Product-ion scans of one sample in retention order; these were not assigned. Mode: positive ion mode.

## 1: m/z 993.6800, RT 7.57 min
# Low abundance, below 5%
125.0000, 258.1106
# Less abundant, 5-30%
105.1103, 185.0773, 186.0780, 478.3305, 479.3334, 480.3363
# Abundant, above 30% of base peak
104.1070, 184.0737, 496.3413, 497.3444, 498.3465

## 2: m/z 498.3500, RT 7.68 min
# Low abundance, below 5%
315.2798
# Less abundant, 5-30%
105.1102, 186.0779, 480.3354, 498.3469
# Abundant, above 30% of base peak
104.1070, 184.0737, 185.0772

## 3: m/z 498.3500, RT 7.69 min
# Low abundance, below 5%
105.1285, 478.4037
# Less abundant, 5-30%
104.1296, 185.0876, 186.0948
# Abundant, above 30% of base peak
184.1162, 479.4244, 480.3870

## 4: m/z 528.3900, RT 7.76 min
# Low abundance, below 5%
258.1110
# Less abundant, 5-30%
510.3835
# Abundant, above 30% of base peak
104.1070, 184.0737, 528.3942

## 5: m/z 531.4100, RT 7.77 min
# Low abundance, below 5%
348.3404, 512.3926
# Less abundant, 5-30%
105.1102, 186.0779, 513.3960
# Abundant, above 30% of base peak
104.1069, 184.0736, 185.0771

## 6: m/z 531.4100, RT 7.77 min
# Less abundant, 5-30%
185.0785, 186.0461, 511.6868, 531.4098
# Abundant, above 30% of base peak
184.0665, 512.4534, 513.4229

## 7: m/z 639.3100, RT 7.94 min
# Low abundance, below 5%
337.0239, 338.0278, 470.1223, 471.1236, 525.1820, 581.2463
# Less abundant, 5-30%
393.0870, 394.0903, 395.0926, 526.1849, 582.2466, 639.3122
# Abundant, above 30% of base peak
527.1871, 583.2498

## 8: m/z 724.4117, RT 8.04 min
# Less abundant, 5-30%
453.1295, 582.7632, 612.5841, 622.5807, 635.7468, 636.4406, 638.4993, 665.3934, 666.6237, 674.7786, 692.5964
# Abundant, above 30% of base peak
663.5789, 664.4700, 689.5123, 705.7715, 706.5982, 707.5165, 715.9835

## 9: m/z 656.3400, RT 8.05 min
# Low abundance, below 5%
600.3304
# Abundant, above 30% of base peak
639.3265

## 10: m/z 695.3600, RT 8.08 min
# Abundant, above 30% of base peak
262.8914, 365.1854, 407.3398, 453.4658, 491.2689, 509.2530, 549.2297, 563.5845, 565.4136, 593.2728, 621.3857, 634.4162, 635.4230, 636.4073, 676.6431, 677.5260, 678.5068, 687.1970

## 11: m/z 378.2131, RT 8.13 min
# Less abundant, 5-30%
101.1017, 113.0793, 115.1488, 123.0682, 141.1101, 155.1175, 195.1714, 196.1737, 231.1871, 248.1915, 320.2414, 343.2155, 359.3953
# Abundant, above 30% of base peak
97.0971, 99.0352, 157.0502, 360.2995, 361.2339

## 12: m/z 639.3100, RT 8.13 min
# Low abundance, below 5%
311.2940, 394.0898, 395.0924
# Less abundant, 5-30%
526.1843, 527.1867, 582.2465
# Abundant, above 30% of base peak
583.2498, 639.3122

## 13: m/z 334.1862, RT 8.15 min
# Less abundant, 5-30%
97.0493, 99.1349, 101.0676, 111.1311, 113.0775, 115.1260, 123.0319, 149.1676, 157.0412, 167.1245, 215.2014, 274.2091, 298.2988, 299.2029
# Abundant, above 30% of base peak
169.0831, 171.1524, 316.2033, 317.1707

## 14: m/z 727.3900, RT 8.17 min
# Low abundance, below 5%
557.2078, 614.2731
# Less abundant, 5-30%
369.1827, 670.3371
# Abundant, above 30% of base peak
613.2697, 669.3322, 727.3862

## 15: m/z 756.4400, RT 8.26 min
# Low abundance, below 5%
122.0818, 130.0802, 152.9894, 439.8918, 449.7498, 468.8750, 557.2170, 637.1151, 656.2669, 718.7503
# Less abundant, 5-30%
133.0861, 184.0738, 369.1826, 756.4350
# Abundant, above 30% of base peak
613.2698, 669.3320

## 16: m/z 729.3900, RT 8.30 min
# Low abundance, below 5%
599.3640, 711.4504
# Less abundant, 5-30%
669.4094
# Abundant, above 30% of base peak
670.3815, 671.3794

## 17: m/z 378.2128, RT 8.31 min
# Less abundant, 5-30%
95.1088, 97.1345, 111.1450, 113.0466, 133.1111, 141.1864, 142.1813, 171.1626, 196.1794, 248.1418, 343.2525, 359.4299
# Abundant, above 30% of base peak
99.0940, 157.0591, 195.1843, 318.1340, 360.2654, 361.1876

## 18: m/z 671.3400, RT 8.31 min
# Low abundance, below 5%
181.0265, 245.0946, 283.1092, 315.1257, 557.2085, 613.2708
# Less abundant, 5-30%
313.1208, 314.1239, 369.1830, 371.1893, 558.2104, 559.2132
# Abundant, above 30% of base peak
370.1868, 614.2728, 615.2766, 671.3384

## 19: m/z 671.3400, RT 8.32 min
# Low abundance, below 5%
369.1848, 371.2084, 558.2755, 559.2422
# Less abundant, 5-30%
370.2142, 613.3613
# Abundant, above 30% of base peak
614.3512, 615.2869

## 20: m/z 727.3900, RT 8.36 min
# Low abundance, below 5%
147.8184, 244.8407, 265.2627, 267.1213, 314.7900, 460.7411, 470.5772, 557.2126, 559.7426
# Less abundant, 5-30%
369.1829, 727.3837
# Abundant, above 30% of base peak
613.2686, 669.3325

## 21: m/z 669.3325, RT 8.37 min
# Low abundance, below 5%
189.0314, 227.0474, 339.1730, 353.1887, 383.1990, 501.1438
# Less abundant, 5-30%
181.0263, 245.0943, 283.1099
# Abundant, above 30% of base peak
313.1204, 369.1831, 557.2076, 613.2700, 669.3320

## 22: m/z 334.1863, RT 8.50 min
# Less abundant, 5-30%
99.0412, 101.0820, 109.1400, 111.1106, 113.0172, 115.0237, 123.1495, 157.0840, 167.0892, 169.1300, 171.2039, 215.1860, 257.1181, 274.2640, 299.1198
# Abundant, above 30% of base peak
97.1223, 316.2891, 317.1329

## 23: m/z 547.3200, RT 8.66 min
# Low abundance, below 5%
361.4050, 447.4458, 473.4221, 485.5463, 493.5047, 512.4440
# Less abundant, 5-30%
415.3615, 417.3370, 433.4250, 459.4174, 488.3398, 489.3307, 503.4834, 511.5838, 528.4532
# Abundant, above 30% of base peak
487.3151, 529.4830, 530.3717

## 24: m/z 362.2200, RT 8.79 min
# Low abundance, below 5%
132.1473, 137.1741, 141.0938, 343.3630
# Less abundant, 5-30%
99.0632, 101.0858, 111.1132, 113.0405, 115.0596, 123.0607, 157.1118, 232.1409, 243.1607, 285.1190, 302.2388, 327.2654
# Abundant, above 30% of base peak
344.4273, 345.1992

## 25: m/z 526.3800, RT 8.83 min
# Low abundance, below 5%
327.2302, 506.4357
# Less abundant, 5-30%
186.0573, 509.4059, 526.3836
# Abundant, above 30% of base peak
184.0992, 185.0588, 507.4534, 508.4106

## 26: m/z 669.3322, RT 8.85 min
# Low abundance, below 5%
189.0316, 227.0473, 339.1727, 353.1886, 383.1991, 501.1447
# Less abundant, 5-30%
181.0264, 245.0943, 283.1100
# Abundant, above 30% of base peak
313.1206, 369.1832, 557.2079, 613.2704, 669.3328

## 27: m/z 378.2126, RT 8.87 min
# Less abundant, 5-30%
95.0710, 101.1126, 111.0703, 123.1161, 141.1572, 179.0738, 195.1561, 319.2152, 343.1171, 359.3355
# Abundant, above 30% of base peak
99.0670, 113.0170, 115.0302, 157.0796, 248.2626, 318.1658, 360.2665, 361.2265

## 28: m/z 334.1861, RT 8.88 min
# Less abundant, 5-30%
97.0939, 101.1406, 109.1348, 113.1252, 115.1101, 123.0835, 131.1137, 141.1468, 149.0193, 157.0838, 167.0912, 169.1119, 171.0992, 215.1825, 274.2767, 298.9540
# Abundant, above 30% of base peak
316.3008, 317.1823

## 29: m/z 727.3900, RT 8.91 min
# Less abundant, 5-30%
365.0764, 481.2813, 495.1794, 497.4506, 537.2895, 539.3293, 541.1607, 629.5278, 708.6559, 710.4617
# Abundant, above 30% of base peak
483.3583, 597.1735, 639.3378, 653.5087, 667.4793, 668.5126, 669.4431, 709.4956

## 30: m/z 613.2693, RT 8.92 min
# Low abundance, below 5%
175.0159, 257.0577, 297.1255, 327.1361
# Less abundant, 5-30%
181.0263, 189.0314, 227.0473, 245.0942, 283.1099, 369.1831, 501.1447, 613.2698
# Abundant, above 30% of base peak
313.1203, 557.2075

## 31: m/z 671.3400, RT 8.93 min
# Low abundance, below 5%
182.0292, 246.0972, 613.2657
# Less abundant, 5-30%
181.0263, 245.0938, 283.1099, 284.1127, 313.1203, 314.1238, 315.1265, 557.2075
# Abundant, above 30% of base peak
369.1827, 370.1866, 371.1889, 558.2101, 559.2126, 614.2725, 615.2762

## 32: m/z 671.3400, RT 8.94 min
# Low abundance, below 5%
284.3496, 371.1973, 475.2793, 558.2700, 559.2508
# Less abundant, 5-30%
283.2553, 369.1995, 370.1892, 575.3901, 593.3599, 613.3539, 621.3354, 639.3481, 654.5206
# Abundant, above 30% of base peak
614.3177, 615.2763, 653.4555

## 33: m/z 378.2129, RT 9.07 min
# Less abundant, 5-30%
95.0876, 101.0913, 111.1382, 115.1445, 123.0811, 141.1575, 195.1348, 248.2433, 318.0922, 336.2566, 343.1968, 359.3498
# Abundant, above 30% of base peak
97.0981, 99.1131, 113.0468, 157.1140, 360.3111, 361.2882

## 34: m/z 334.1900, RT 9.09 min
# Less abundant, 5-30%
109.1289, 111.0953, 113.0460, 115.0587, 123.1097, 131.1030, 149.1161, 157.0533, 169.1284, 187.1138, 274.1921, 298.2619, 299.1879
# Abundant, above 30% of base peak
101.0181, 171.1240, 215.2108, 316.2723, 317.2493

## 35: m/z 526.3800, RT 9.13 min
# Low abundance, below 5%
186.0806, 506.4501
# Less abundant, 5-30%
184.0869, 185.0945
# Abundant, above 30% of base peak
507.4895, 508.4296

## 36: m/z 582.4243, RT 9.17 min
# Less abundant, 5-30%
283.2792
# Abundant, above 30% of base peak
524.4447, 565.4224

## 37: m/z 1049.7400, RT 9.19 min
# Low abundance, below 5%
186.0781, 258.1110
# Less abundant, 5-30%
105.1103, 185.0773, 506.3611, 507.3635, 508.3686
# Abundant, above 30% of base peak
104.1070, 184.0737, 524.3717, 525.3752, 526.3781

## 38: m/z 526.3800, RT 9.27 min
# Low abundance, below 5%
186.0952, 506.4332, 509.4361
# Less abundant, 5-30%
184.0891, 185.1050
# Abundant, above 30% of base peak
507.4644, 508.4253

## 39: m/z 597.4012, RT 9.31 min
# Low abundance, below 5%
524.2906, 578.3957
# Less abundant, 5-30%
579.6311, 580.3828
# Abundant, above 30% of base peak
219.1671

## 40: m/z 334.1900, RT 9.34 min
# Less abundant, 5-30%
99.0540, 109.1433, 111.1231, 113.1056, 123.1365, 155.1650, 157.1755, 167.0367, 169.1827, 203.2361, 204.1656, 215.2021, 274.2406, 298.3665, 299.2150, 325.8784
# Abundant, above 30% of base peak
316.3286, 317.2228

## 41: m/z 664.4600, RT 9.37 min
# Low abundance, below 5%
646.5004, 647.4810, 656.0121
# Less abundant, 5-30%
608.3524
# Abundant, above 30% of base peak
184.0316

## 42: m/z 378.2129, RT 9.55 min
# Less abundant, 5-30%
109.1243, 111.1205, 113.1278, 123.0566, 137.1513, 141.0911, 248.1559, 290.3284, 301.1529, 318.3153, 343.2850, 359.3179
# Abundant, above 30% of base peak
97.1228, 99.0829, 115.0123, 157.1576, 360.2947, 361.1834

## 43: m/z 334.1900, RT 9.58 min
# Less abundant, 5-30%
97.0820, 99.0669, 101.0481, 109.1470, 111.1367, 113.1263, 115.1160, 141.0967, 149.1484, 157.1040, 167.0980, 169.1240, 171.1615, 215.0500, 276.2397
# Abundant, above 30% of base peak
299.0096, 316.2345, 317.0955

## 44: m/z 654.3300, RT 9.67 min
# Low abundance, below 5%
109.9140, 122.0812, 237.1072, 275.9741, 451.3106, 490.1471, 581.2485
# Less abundant, 5-30%
184.0744, 283.2635, 311.2922, 371.1750, 541.1609, 542.1603, 597.2146
# Abundant, above 30% of base peak
373.1897, 374.1927, 598.2238, 637.3066

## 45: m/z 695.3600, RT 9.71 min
# Less abundant, 5-30%
184.0636, 409.2498, 435.2693, 437.2892, 451.2882, 465.1223, 493.2708, 563.3968, 575.4102, 581.4103, 621.3728, 678.5244, 686.4888
# Abundant, above 30% of base peak
565.3098, 607.4326, 635.4247, 637.4412, 677.2261

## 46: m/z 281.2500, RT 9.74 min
# Low abundance, below 5%
123.1202, 125.1254, 169.1408, 183.1829, 185.1789, 207.1863, 225.2379
# Less abundant, 5-30%
97.1259, 111.1415, 155.1447, 165.1500, 179.2126, 193.1731, 197.2208, 221.2095, 235.2326
# Abundant, above 30% of base peak
245.2580, 263.2358

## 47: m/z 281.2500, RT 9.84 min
# Low abundance, below 5%
97.1288, 111.0986, 123.0566, 125.1005, 137.0926, 183.2342, 207.1854
# Less abundant, 5-30%
155.1663, 165.1503, 169.1095, 179.1616, 185.1790, 193.1357, 197.1926, 221.1486, 235.1823
# Abundant, above 30% of base peak
245.2327, 263.2260

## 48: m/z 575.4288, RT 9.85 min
# Less abundant, 5-30%
295.1794, 387.2527, 401.3026, 403.3229, 445.2980, 461.3140, 515.3139, 517.4016, 531.2908, 539.4000, 540.3459, 556.5433, 558.3736
# Abundant, above 30% of base peak
297.1506, 557.4781

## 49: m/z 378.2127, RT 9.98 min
# Less abundant, 5-30%
97.0733, 101.1259, 111.0849, 115.0137, 123.1253, 141.1816, 142.1472, 155.1965, 157.1156, 171.1118, 231.1641, 248.1643, 318.2599, 341.9648
# Abundant, above 30% of base peak
99.0545, 343.1419, 360.2797, 361.2372

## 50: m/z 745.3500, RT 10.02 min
# Low abundance, below 5%
95.0851, 97.8555, 106.8964, 179.9903, 449.1275, 587.9512, 632.1872
# Less abundant, 5-30%
123.0417, 133.0865, 184.0728, 195.0990, 374.1834, 387.1470, 562.4110, 575.1738, 686.4142
# Abundant, above 30% of base peak
631.2355, 687.2987

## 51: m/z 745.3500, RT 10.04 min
# Low abundance, below 5%
184.1732, 615.3986, 688.0646, 726.6430
# Less abundant, 5-30%
685.5023, 728.5903
# Abundant, above 30% of base peak
687.3182, 727.6215

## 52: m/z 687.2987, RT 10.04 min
# Low abundance, below 5%
147.1173, 239.0477, 245.0945, 275.0244, 576.1762, 632.2482
# Less abundant, 5-30%
198.9928, 519.1114, 687.2994
# Abundant, above 30% of base peak
331.0873, 387.1497, 575.1739, 631.2368

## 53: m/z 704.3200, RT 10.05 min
# Low abundance, below 5%
97.1008, 134.0897, 155.0987, 175.0974, 185.0780, 199.1263, 221.1409, 405.4175, 510.5322, 525.4742, 657.0681
# Less abundant, 5-30%
102.0673, 117.0909, 124.0808, 131.0704, 177.1125
# Abundant, above 30% of base peak
133.0862, 184.0736

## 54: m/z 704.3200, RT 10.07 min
# Low abundance, below 5%
184.0823, 341.2670, 568.8895, 569.5863, 669.5346
# Less abundant, 5-30%
696.1196
# Abundant, above 30% of base peak
687.3160, 695.3567

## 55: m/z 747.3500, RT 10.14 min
# Less abundant, 5-30%
184.0549, 459.3732, 503.4147, 531.3861, 547.4724, 617.4739, 627.4191, 659.5169, 673.6278, 688.4636, 703.4411, 715.5226, 730.6097, 738.3434, 739.1472
# Abundant, above 30% of base peak
687.3519, 689.3594, 729.4670

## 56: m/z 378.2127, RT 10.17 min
# Less abundant, 5-30%
101.0442, 111.0684, 137.1284, 139.1330, 141.1364, 159.1267, 195.1287, 231.2209, 318.1868, 342.2542, 343.1402
# Abundant, above 30% of base peak
97.1338, 115.1089, 157.1311, 248.1427, 359.3686, 360.2825, 361.2012

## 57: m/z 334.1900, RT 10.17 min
# Less abundant, 5-30%
140.9184, 141.0911, 149.8106, 211.0954, 304.1371, 316.1930, 316.2352
# Abundant, above 30% of base peak
97.0646, 99.0438, 101.0596, 113.0598, 115.0756, 123.0799, 131.0696, 169.0866, 215.1282

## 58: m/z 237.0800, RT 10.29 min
# Low abundance, below 5%
104.1406, 125.1582, 135.1338, 137.1094, 161.1937, 167.1969, 173.2217, 175.0984, 209.2526, 218.1584
# Less abundant, 5-30%
109.0640, 177.1658, 179.0718, 191.1222, 195.0934, 201.1716, 205.2461
# Abundant, above 30% of base peak
219.1901

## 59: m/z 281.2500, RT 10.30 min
# Low abundance, below 5%
97.1345, 125.1051, 151.1758, 169.1724, 183.1821, 197.1242, 207.1489, 223.1801, 239.2257
# Less abundant, 5-30%
111.1469, 123.1305, 155.1789, 179.1814, 193.1275, 221.2377, 235.1736, 245.2220
# Abundant, above 30% of base peak
263.2142

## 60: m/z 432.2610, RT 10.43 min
# Low abundance, below 5%
303.1987, 319.1739, 333.3087, 387.4505, 389.2855, 398.3027, 405.3928
# Less abundant, 5-30%
311.3179, 320.9836, 345.1236, 373.1958, 375.3076, 397.3809, 401.3179, 414.4408, 424.8322
# Abundant, above 30% of base peak
415.4219, 416.2964

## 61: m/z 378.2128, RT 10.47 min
# Less abundant, 5-30%
85.0780, 101.0538, 111.0347, 113.1100, 123.1115, 137.1264, 139.1039, 248.1100, 318.1971, 343.1819, 359.3951
# Abundant, above 30% of base peak
97.0751, 99.0686, 115.1125, 141.1678, 157.0650, 360.3216, 361.2285

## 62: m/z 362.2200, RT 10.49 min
# Low abundance, below 5%
232.2183, 259.2065
# Less abundant, 5-30%
97.0612, 99.0496, 101.1298, 111.0580, 113.0681, 115.1293, 123.1055, 132.1536, 157.0955, 181.2146, 302.1569, 318.3486, 326.9619, 343.2935
# Abundant, above 30% of base peak
344.3237, 345.1826

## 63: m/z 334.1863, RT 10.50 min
# Less abundant, 5-30%
97.0796, 99.0295, 111.1500, 113.1364, 123.0388, 131.0875, 141.1040, 157.0715, 167.0921, 171.1816, 204.2495, 215.1980, 274.1328, 298.2488, 299.1505
# Abundant, above 30% of base peak
101.1248, 316.2477, 317.1459

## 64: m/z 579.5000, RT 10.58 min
# Low abundance, below 5%
185.0579, 263.2299, 373.4095, 403.3724, 407.2910, 435.3817, 519.2537, 560.6927, 562.2420
# Less abundant, 5-30%
171.0844, 297.2121, 298.1813, 377.3847, 391.3989, 421.3481, 543.4967
# Abundant, above 30% of base peak
561.5187

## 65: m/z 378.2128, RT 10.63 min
# Less abundant, 5-30%
111.1439, 121.0178, 139.0620, 141.0687, 142.1227, 191.2332, 195.2516, 231.1080, 248.2149, 318.1945, 320.3320, 332.3648, 343.3302, 359.3615
# Abundant, above 30% of base peak
99.0569, 157.1198, 360.3281, 361.3187

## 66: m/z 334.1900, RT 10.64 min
# Less abundant, 5-30%
99.1338, 101.0858, 109.1064, 113.1267, 115.1351, 149.0815, 157.1707, 169.1468, 171.1522, 187.1249, 203.2453, 215.1922, 224.1165, 274.3005, 278.3197, 299.2211
# Abundant, above 30% of base peak
316.2768, 317.2473

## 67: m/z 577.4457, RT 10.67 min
# Low abundance, below 5%
353.3111, 447.3870, 449.5524, 519.4739, 523.5761, 542.4257, 569.5274
# Less abundant, 5-30%
295.2309, 391.3482, 405.4540, 477.4146, 517.3575, 541.5089, 558.7376, 560.4073, 568.8984
# Abundant, above 30% of base peak
297.2379, 559.5684

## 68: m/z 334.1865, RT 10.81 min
# Less abundant, 5-30%
97.1094, 99.1380, 101.0825, 109.0955, 111.1193, 113.1017, 115.1016, 123.1223, 149.1213, 157.1591, 169.0861, 171.0478, 215.1541, 274.2422, 278.2561, 299.1700
# Abundant, above 30% of base peak
316.2364, 317.1803

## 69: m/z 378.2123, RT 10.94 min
# Less abundant, 5-30%
101.0924, 111.1250, 113.0145, 123.1004, 136.8655, 141.1229, 171.1415, 248.1856, 290.1102, 318.2097, 342.3069, 343.1429
# Abundant, above 30% of base peak
97.0811, 99.0247, 115.0556, 157.0139, 360.2708, 361.1657

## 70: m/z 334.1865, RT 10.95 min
# Less abundant, 5-30%
97.0420, 99.1342, 101.0472, 109.0902, 111.1161, 113.1412, 115.0841, 123.0888, 149.0341, 157.1553, 167.1327, 169.1288, 171.1342, 215.0895, 238.2301, 274.2359, 299.2031
# Abundant, above 30% of base peak
317.2913

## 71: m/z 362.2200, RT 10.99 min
# Low abundance, below 5%
123.0440, 132.1024, 141.0591, 260.2314, 285.1362, 305.1754, 326.0359
# Less abundant, 5-30%
97.1095, 99.1362, 101.0890, 113.0709, 157.1371, 232.0151, 243.2772, 302.2237, 327.2090
# Abundant, above 30% of base peak
344.0987, 345.1525

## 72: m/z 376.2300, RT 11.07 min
# Low abundance, below 5%
109.0836, 111.0533, 141.1757, 257.2430, 357.3302
# Less abundant, 5-30%
113.0761, 115.1413, 123.1105, 169.1606, 171.0936, 299.1703, 301.0053, 316.2593, 358.3327
# Abundant, above 30% of base peak
99.0602, 157.0816, 341.1025, 359.2180

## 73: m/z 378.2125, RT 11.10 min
# Less abundant, 5-30%
101.1409, 109.1460, 111.0394, 123.0658, 131.1565, 139.1382, 141.0574, 195.1981, 248.2382, 290.2569, 318.2455, 320.3387, 359.2542
# Abundant, above 30% of base peak
99.1126, 157.0741, 343.3055, 360.2820, 361.2519

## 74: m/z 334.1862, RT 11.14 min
# Less abundant, 5-30%
99.1190, 101.1212, 109.0518, 113.1495, 115.1340, 123.0901, 141.1829, 149.1445, 157.1078, 167.1683, 169.1811, 171.1718, 215.1188, 257.1209, 274.1866, 299.2703
# Abundant, above 30% of base peak
316.2910, 317.2428

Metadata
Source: Homo sapiens
Acquired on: LTQ Velos ETD
Sample: clinical group: reference population, no known metabolic disease; method: LC-MS/MS lipidomics positive mode; material: blood plasma
Project: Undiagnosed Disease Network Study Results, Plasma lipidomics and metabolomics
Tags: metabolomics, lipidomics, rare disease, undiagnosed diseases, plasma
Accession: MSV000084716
